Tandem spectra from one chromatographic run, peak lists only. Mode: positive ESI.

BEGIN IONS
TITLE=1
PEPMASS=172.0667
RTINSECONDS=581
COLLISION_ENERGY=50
146.825 198
107.065 271
78.036 229
77.027 999
60.057 532
59.055 257
END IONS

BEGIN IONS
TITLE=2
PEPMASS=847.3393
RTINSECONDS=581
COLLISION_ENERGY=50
655.827 540
593.093 604
306.820 535
261.087 755
239.107 999
END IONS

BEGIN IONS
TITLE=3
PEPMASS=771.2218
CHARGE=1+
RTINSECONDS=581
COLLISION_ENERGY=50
660.266 109
552.593 114
536.119 442
535.123 166
534.123 133
333.221 100
298.021 860
297.022 949
296.023 999
295.028 191
179.894 108
170.860 103
END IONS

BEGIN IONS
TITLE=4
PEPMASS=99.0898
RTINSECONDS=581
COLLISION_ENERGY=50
64.190 869
59.660 999
51.026 839
49.733 894
END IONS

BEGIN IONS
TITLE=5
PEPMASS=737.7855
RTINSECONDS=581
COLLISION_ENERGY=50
262.091 49
261.088 999
157.134 39
END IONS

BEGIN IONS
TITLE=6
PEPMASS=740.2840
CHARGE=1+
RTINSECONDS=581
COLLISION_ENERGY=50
588.231 47
427.308 48
264.089 206
263.084 485
262.091 591
261.088 999
157.133 81
END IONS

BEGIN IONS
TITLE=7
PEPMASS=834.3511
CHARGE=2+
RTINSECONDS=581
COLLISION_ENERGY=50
1638.544 99
532.981 83
470.808 82
261.932 89
241.102 211
240.107 151
239.107 999
END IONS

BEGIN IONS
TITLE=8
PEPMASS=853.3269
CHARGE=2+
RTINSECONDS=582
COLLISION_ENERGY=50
928.499 131
617.179 200
616.176 365
558.162 137
557.165 291
517.154 126
498.150 191
278.063 180
277.062 636
241.099 114
240.110 227
239.106 999
207.565 99
END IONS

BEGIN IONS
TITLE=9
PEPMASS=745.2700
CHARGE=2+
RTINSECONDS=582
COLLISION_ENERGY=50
984.791 653
379.159 500
329.336 497
261.088 999
166.274 461
END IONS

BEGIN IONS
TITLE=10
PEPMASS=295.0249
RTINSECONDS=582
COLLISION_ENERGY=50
295.026 999
105.219 108
89.403 143
68.530 120
68.265 120
63.762 114
52.169 125
50.485 124
END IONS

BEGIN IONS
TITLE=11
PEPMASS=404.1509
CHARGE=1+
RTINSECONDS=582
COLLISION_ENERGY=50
240.110 999
192.430 594
185.034 492
END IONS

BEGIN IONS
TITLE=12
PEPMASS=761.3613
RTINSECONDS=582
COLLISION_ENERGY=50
316.710 755
310.663 718
239.108 999
234.879 914
END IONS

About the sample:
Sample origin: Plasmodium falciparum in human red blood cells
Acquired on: Thermo Orbitrap Exploris 240
Sample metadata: treatment: vehicle (DMSO); health: infected; strain: PfD7-GFP; time: 12 h; material: red blood cells; chromatography: HILIC; Atlantis Premier BEH Z-HILIC (100 x 2.1mm, 1.7um)
Project: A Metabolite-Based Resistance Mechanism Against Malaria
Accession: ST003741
